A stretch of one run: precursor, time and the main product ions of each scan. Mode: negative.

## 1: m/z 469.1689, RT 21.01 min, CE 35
strong (>30%): 339.2824 385.0572 423.1234
medium (5-30%): 260.9733 320.0734 321.2028 362.1326 383.1384 384.3005 422.3665
weak (<5%): 393.0812 402.0608 407.4359 425.2682

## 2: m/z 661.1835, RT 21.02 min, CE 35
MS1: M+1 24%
strong (>30%): 471.2456 585.3323 629.3869 643.3526
medium (5-30%): 453.2936 495.1597 513.2972 567.3130 601.2626 619.4064
weak (<5%): 403.3190 435.2812 611.3109 617.2143

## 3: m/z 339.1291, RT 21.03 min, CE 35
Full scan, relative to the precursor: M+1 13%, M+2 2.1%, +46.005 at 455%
strong (>30%): 207.1192
medium (5-30%): 161.0025

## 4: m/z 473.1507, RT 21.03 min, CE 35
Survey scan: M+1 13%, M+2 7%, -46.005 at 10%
strong (>30%): 132.8455 310.9485 340.9753 388.9669 401.2961 414.1850 427.1741 429.2705 453.3300 454.7386
medium (5-30%): 251.9590 345.2682 383.2508 385.0098 387.0311 400.3026 437.0752 455.5208

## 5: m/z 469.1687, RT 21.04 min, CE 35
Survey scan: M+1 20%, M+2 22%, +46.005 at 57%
strong (>30%): 339.2946 385.0764 422.9161
medium (5-30%): 320.1555 321.1917 383.2695
weak (<5%): 216.9554 261.0221

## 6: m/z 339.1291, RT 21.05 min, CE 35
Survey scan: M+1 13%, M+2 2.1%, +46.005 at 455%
strong (>30%): 207.0721
medium (5-30%): 161.0578 208.0567

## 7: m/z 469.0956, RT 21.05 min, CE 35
strong (>30%): 339.1770 385.0330 423.0701
medium (5-30%): 279.0821 320.0533 321.0690 333.3108 346.2128 362.0197 363.2779 383.2449 384.2340 422.2362 425.1569 451.1446
weak (<5%): 278.0464 334.2715 348.1708

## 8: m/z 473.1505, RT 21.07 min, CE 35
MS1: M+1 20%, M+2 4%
strong (>30%): 133.0800 251.1287 268.0501 269.2704 339.1269 343.3545 383.3223 387.1444 413.2497 426.4508 427.2979 442.8836 453.1467
medium (5-30%): 174.8643 306.2089 385.2429 395.3975 429.1364

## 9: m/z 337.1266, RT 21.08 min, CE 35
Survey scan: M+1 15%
strong (>30%): 277.1757
medium (5-30%): 114.9324 175.1286 221.1995 295.2668 319.2229
weak (<5%): 156.9294 169.1249 293.2862

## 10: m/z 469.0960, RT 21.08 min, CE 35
strong (>30%): 339.2440 384.9797 423.1497
medium (5-30%): 278.0914 320.1831 321.1571 362.1580 363.3541 383.2786 422.2841 450.9118
weak (<5%): 260.8394 275.9214 291.1062 333.0820 346.0657

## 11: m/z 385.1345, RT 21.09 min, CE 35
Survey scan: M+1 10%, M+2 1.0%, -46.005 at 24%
strong (>30%): 341.2617
medium (5-30%): 153.0478 225.0201 339.1938 340.3336
weak (<5%): 197.0625 267.1150

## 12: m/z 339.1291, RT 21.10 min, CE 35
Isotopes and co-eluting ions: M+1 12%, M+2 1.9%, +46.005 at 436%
strong (>30%): 207.0875
medium (5-30%): 161.0630 208.0413

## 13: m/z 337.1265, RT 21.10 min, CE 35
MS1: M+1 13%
strong (>30%): 277.2186
medium (5-30%): 124.9161 175.0035 319.2009
weak (<5%): 153.0832 159.1009

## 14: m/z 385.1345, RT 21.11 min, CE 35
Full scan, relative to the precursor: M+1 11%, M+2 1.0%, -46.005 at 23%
strong (>30%): 341.1726
medium (5-30%): 153.0664 225.0164 339.2590 340.2637
weak (<5%): 197.0051 267.0617

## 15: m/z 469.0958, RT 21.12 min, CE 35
strong (>30%): 339.2267
medium (5-30%): 320.1452 321.1925 362.2278 383.1823 384.4650 385.2086 422.2640 423.0705
weak (<5%): 278.1573 382.2582

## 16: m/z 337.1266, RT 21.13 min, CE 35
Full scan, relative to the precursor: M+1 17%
strong (>30%): 277.2761
medium (5-30%): 113.0574 114.9157 168.9923 175.1667 218.9059 319.1769
weak (<5%): 179.1495 205.2199 265.1091 291.0488

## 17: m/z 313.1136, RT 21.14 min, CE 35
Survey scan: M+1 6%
strong (>30%): 267.0963
medium (5-30%): 229.1284
weak (<5%): 209.0881 223.0299 295.1523

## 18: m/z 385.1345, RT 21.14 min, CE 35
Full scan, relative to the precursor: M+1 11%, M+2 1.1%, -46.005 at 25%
strong (>30%): 340.2666 341.2135
medium (5-30%): 153.0431 225.0859 267.0969 339.1479
weak (<5%): 197.0535

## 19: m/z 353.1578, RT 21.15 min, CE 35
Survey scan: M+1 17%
strong (>30%): 162.8967 309.1679
medium (5-30%): 147.0788 161.9366 204.9564 220.8119 260.8782 307.1429 307.9808 309.8080
weak (<5%): 121.9291 145.0393 173.1255 230.9163 280.7451

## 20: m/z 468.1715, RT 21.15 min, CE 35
strong (>30%): 320.0886 339.2408 362.0733 422.2443 424.2076
medium (5-30%): 214.0632 215.9646 296.2241 321.1675 324.2089 333.2253 334.1910 346.1747 348.2618 363.2611 364.0619 383.6666 384.2964

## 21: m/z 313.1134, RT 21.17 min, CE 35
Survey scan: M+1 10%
strong (>30%): 267.1841
weak (<5%): 294.9554

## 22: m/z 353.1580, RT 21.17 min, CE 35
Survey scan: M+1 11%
strong (>30%): 162.9027 309.2045
medium (5-30%): 146.8527 202.9130 233.0371 247.0117 307.1220 308.1455 310.2496
weak (<5%): 237.1210 261.0109 290.9998 335.1390

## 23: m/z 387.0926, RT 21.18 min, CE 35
strong (>30%): 340.2564 341.1796
medium (5-30%): 153.0469 197.1203 225.0191 267.0445 339.2169

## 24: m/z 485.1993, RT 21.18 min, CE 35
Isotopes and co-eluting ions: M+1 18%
strong (>30%): 145.0804 339.2569
medium (5-30%): 467.1549
weak (<5%): 341.2755

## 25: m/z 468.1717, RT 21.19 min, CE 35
strong (>30%): 320.2090 362.2420
medium (5-30%): 261.0978 278.1668 279.0891 318.1005 321.2161 324.1558 334.1026 339.3187 346.2091 347.9482 348.9565 361.3907 384.2398 394.0821 421.3344 422.2708

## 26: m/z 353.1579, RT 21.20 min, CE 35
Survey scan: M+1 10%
strong (>30%): 144.9725 162.8511 309.1180
medium (5-30%): 146.8877 191.0602 228.9062 237.1718 263.1976 263.9678 267.1788 279.3122 293.0397 307.0154 308.1067 336.0504
weak (<5%): 161.1558 232.0027 261.1404

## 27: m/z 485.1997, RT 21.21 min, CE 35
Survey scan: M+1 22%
strong (>30%): 145.0324 339.2491
medium (5-30%): 439.2679 467.0651
weak (<5%): 341.1952

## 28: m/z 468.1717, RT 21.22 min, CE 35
strong (>30%): 320.1517 362.0829 422.1365
medium (5-30%): 215.7689 261.8130 277.8830 279.2037 296.1277 318.0618 324.2052 332.1118 334.1669 339.1903 346.3286 381.2977 384.1918 394.2735 437.0604

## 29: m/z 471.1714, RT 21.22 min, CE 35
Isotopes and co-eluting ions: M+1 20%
strong (>30%): 341.2581 387.0943 424.9351
medium (5-30%): 218.8978 251.2579 262.9215 308.8642 339.1106 340.4115 342.2386 385.1337 427.1628 428.4042 453.2970
weak (<5%): 336.0433 368.0603

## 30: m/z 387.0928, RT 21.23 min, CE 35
strong (>30%): 340.2402 341.2088
medium (5-30%): 153.0587 197.1001 225.0913 267.1368 339.2553

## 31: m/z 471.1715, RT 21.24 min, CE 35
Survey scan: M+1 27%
strong (>30%): 339.1353 341.2760 387.1808 424.9391
medium (5-30%): 219.0867 251.2335 262.9992 340.2220 385.1631
weak (<5%): 291.1420 381.3841 453.1406

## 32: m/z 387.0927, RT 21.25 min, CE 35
strong (>30%): 340.1775 341.1720
medium (5-30%): 153.0578 225.0732 267.0671 339.1996
weak (<5%): 197.0427

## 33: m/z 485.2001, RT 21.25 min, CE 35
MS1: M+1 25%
strong (>30%): 145.0353 339.2697
medium (5-30%): 439.0113 467.0793
weak (<5%): 341.2617

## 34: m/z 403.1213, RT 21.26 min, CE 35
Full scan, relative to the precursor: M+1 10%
strong (>30%): 357.0624 385.2000
medium (5-30%): 169.1688 180.1278 247.0468 275.1972 287.3092 369.0696

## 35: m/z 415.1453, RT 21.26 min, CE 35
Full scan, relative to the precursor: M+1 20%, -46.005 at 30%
strong (>30%): 221.2293 323.3500 338.9337 343.1334
medium (5-30%): 286.0961 325.2101 341.2104 370.8215

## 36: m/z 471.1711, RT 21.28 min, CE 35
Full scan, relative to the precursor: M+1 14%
strong (>30%): 339.0473 341.3514 387.1324 425.0760
medium (5-30%): 219.2151 251.0133 263.0196 308.8809 340.6776 384.9346 424.4000
weak (<5%): 287.3096 303.9254 355.1244 381.2812 442.9134

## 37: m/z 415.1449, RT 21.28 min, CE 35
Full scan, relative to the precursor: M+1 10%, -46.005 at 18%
strong (>30%): 286.9824 339.3874 354.9626 397.1906
medium (5-30%): 206.9943 216.7939 251.2845 260.2603 267.1234 277.0797 341.1010 369.2990 370.8528 385.4522

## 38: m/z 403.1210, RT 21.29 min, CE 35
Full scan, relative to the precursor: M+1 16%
strong (>30%): 153.8333 169.1539 357.0454 385.1021
medium (5-30%): 138.9670 197.2023 286.8578 344.0114 359.0746 383.1044

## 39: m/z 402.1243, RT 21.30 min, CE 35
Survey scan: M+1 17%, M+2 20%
strong (>30%): 356.1458
medium (5-30%): 357.9824

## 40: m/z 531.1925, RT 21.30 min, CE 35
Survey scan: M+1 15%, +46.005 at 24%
strong (>30%): 190.9977
medium (5-30%): 155.0164 159.9064 221.1853 359.9135 369.0791 424.9157 439.1587 458.9384 470.8875 513.2471
weak (<5%): 399.2715 483.5367 487.2741

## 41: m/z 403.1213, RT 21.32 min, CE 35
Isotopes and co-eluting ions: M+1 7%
strong (>30%): 169.1650 216.9601 319.3613 323.2579 344.7969 357.2850 359.0339 385.3109 393.3683
medium (5-30%): 152.9596 153.9781 185.0028 246.9366 269.0166 270.9516 298.7564 304.6997 383.1983

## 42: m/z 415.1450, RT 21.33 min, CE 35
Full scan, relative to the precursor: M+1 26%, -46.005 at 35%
strong (>30%): 136.9064 231.1602 301.3522 322.9404 331.2708 338.8900 369.2035
medium (5-30%): 175.1283 327.0950 341.3445 353.3843 370.3526 397.0544

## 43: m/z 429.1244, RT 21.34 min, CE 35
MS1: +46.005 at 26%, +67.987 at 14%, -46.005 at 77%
strong (>30%): 339.2559 383.2590
medium (5-30%): 341.2503

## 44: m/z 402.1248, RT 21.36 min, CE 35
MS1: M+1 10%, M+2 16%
strong (>30%): 356.0779
medium (5-30%): 353.9206
weak (<5%): 251.1041 371.0119

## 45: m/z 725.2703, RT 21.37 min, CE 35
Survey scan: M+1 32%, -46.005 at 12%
strong (>30%): 383.3377 385.1993
medium (5-30%): 223.1110 495.3397 543.5139 593.2019 689.6214 704.4867 705.1910 707.3909
weak (<5%): 594.0887

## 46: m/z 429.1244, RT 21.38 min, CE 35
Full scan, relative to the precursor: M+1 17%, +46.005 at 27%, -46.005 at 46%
strong (>30%): 339.1726 383.2217
medium (5-30%): 341.2810
weak (<5%): 340.2929

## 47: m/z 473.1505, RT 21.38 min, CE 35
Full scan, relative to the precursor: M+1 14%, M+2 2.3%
strong (>30%): 265.9998 274.8267 388.0630 396.1321 427.9699 454.1844 455.8822
medium (5-30%): 132.9124 136.1212 172.8216 269.2126 340.1048 345.0186 368.1011 375.2904 383.2379 444.0115 456.9878

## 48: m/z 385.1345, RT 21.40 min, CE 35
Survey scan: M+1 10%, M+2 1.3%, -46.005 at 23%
strong (>30%): 339.1898

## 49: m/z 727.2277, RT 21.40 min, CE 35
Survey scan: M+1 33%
strong (>30%): 387.1036
weak (<5%): 225.0075

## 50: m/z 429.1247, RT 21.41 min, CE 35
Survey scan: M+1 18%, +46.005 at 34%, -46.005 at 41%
strong (>30%): 339.2188 383.1814
medium (5-30%): 340.3031 341.1501
weak (<5%): 242.0356 267.2109 325.1665 382.0391 411.1344

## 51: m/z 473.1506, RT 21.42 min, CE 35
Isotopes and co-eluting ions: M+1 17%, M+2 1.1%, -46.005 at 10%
strong (>30%): 134.0913 207.0965 216.9324 303.6883 339.0528 384.3869 388.3124 414.1226 427.1425 428.2884 429.2858 430.3253 441.2749 455.6679 456.4644
medium (5-30%): 410.9774 454.2954

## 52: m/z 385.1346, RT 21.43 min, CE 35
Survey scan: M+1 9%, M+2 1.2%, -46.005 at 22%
strong (>30%): 339.1523

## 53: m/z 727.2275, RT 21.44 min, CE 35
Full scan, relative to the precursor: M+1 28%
strong (>30%): 387.0737
weak (<5%): 225.0121

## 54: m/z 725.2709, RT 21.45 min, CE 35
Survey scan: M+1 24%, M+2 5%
strong (>30%): 383.0597 385.1276 705.6265
medium (5-30%): 443.1583 459.4512 551.1260 563.4723 609.2614 663.5291 680.6808
weak (<5%): 591.3414

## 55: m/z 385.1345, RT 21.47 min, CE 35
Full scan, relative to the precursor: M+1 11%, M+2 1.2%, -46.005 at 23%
strong (>30%): 339.1607

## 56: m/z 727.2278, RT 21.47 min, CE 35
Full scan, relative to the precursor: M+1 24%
strong (>30%): 387.1804

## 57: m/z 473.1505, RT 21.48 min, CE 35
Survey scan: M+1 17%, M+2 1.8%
strong (>30%): 238.8858 240.9985 341.2069 346.1026 383.0428 384.3535 387.9842 430.0652 455.4043
medium (5-30%): 190.9460 337.7441 386.0319 389.8941 414.1591 428.0364 438.0618 456.3119 456.9300

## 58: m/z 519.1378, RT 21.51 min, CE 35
strong (>30%): 422.9446 427.0565 429.1149 437.3782 475.4234
medium (5-30%): 174.9313 176.9276 229.0412 329.1647 372.9335 478.0386

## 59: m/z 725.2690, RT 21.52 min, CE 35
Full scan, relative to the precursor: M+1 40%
strong (>30%): 347.2477 385.0462 535.5545 597.3282 704.5358 705.5429
medium (5-30%): 301.2827 325.0692 384.3306 537.4146 562.1378 679.3986 681.3569 707.0917

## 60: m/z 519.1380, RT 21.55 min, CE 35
strong (>30%): 149.0888 383.1802 385.2390 449.3465 457.1714 473.1801 502.1991
medium (5-30%): 185.1205 459.2348 501.2921

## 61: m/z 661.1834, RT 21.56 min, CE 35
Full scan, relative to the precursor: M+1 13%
strong (>30%): 471.2715 585.3536 629.3098 643.3530
medium (5-30%): 411.1253 453.2946 495.2053 513.2752 567.1876 601.2200 619.1838
weak (<5%): 321.1562 429.2704 463.0514

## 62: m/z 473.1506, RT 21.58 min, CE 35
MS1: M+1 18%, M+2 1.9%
strong (>30%): 341.2949 347.2266 427.0666 453.3257 455.2166
medium (5-30%): 146.9379 219.8323 227.2710 251.1501 288.2247 340.3966 343.2427 375.3633 383.1597 386.9833 388.0742 389.3536
weak (<5%): 132.9176

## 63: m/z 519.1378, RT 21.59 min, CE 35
strong (>30%): 435.2307 475.1965 501.1563
medium (5-30%): 178.7980 333.3100 420.9425 430.9820 437.3216 439.1517

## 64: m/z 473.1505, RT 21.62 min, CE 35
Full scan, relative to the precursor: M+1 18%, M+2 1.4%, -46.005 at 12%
strong (>30%): 341.2972 455.2730
medium (5-30%): 202.2072 247.3081 252.1295 339.2233 364.7798 375.3582 383.2236 387.1996 388.9813 401.0301 409.2959 427.0836 428.5011 437.3030 453.3011
weak (<5%): 340.3924

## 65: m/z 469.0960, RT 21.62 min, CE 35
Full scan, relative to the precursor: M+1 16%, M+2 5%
strong (>30%): 339.1968 385.1288 422.9782

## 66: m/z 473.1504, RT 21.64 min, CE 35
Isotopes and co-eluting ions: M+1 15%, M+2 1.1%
strong (>30%): 383.3008 427.0822 453.1331 455.1954
medium (5-30%): 132.9807 165.1140 246.9695 251.0648 252.1194 338.8928 348.9531 351.3737 381.3143 386.9873 401.0589 436.9528 445.4572
weak (<5%): 429.3092

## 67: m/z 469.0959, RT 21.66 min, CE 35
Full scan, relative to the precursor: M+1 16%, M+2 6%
strong (>30%): 339.2010 385.0954 422.8953

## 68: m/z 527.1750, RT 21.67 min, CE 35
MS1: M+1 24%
strong (>30%): 395.0787 483.1649
medium (5-30%): 168.9880 175.1321 186.2228 186.9298 335.3327 341.2214 392.8818 435.0988 451.1744 467.1345 509.0214
weak (<5%): 393.9924 397.3403 409.4815 443.4185 444.1356

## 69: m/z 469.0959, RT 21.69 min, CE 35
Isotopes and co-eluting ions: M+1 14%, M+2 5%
strong (>30%): 385.1138 423.0033
medium (5-30%): 339.1788

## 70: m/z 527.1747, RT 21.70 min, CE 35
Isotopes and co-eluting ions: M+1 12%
strong (>30%): 394.2247 395.0604 483.1115
medium (5-30%): 333.1638 341.1365 347.1709 379.2672 393.2188 411.7120 437.2233 465.2347 467.2383 481.1562 482.2310 484.3575 491.2321 509.5626
weak (<5%): 447.2277

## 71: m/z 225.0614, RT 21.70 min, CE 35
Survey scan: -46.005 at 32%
strong (>30%): 178.9760
medium (5-30%): 180.9349 206.9979
weak (<5%): 152.9757 164.9301

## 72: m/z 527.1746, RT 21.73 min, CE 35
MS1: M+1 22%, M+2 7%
strong (>30%): 395.1031 467.1466 483.1694 509.1700
medium (5-30%): 185.1192 186.9795 335.1360 339.3134 363.1000 379.1666 394.1714 407.2287 443.1738 450.2083 453.2720
weak (<5%): 166.8761 435.1238 469.1942

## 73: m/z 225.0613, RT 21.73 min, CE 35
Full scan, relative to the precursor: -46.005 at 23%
strong (>30%): 178.9820
medium (5-30%): 207.0923
weak (<5%): 136.8933 180.8801

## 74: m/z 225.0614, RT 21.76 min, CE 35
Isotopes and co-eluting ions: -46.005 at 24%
strong (>30%): 179.0647
medium (5-30%): 153.0577 180.9805 207.0919

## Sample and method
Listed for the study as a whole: Petroselinum crispum, blank sample
MS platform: LTQ-FT (Thermo Fisher Scientific)
Run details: cultivar: Paramount; tissue: shoot; organism: Petroselinum crispum; treatment: cultivation shelf grown, 15N labeled
Project: LC-MS analysis of parsley
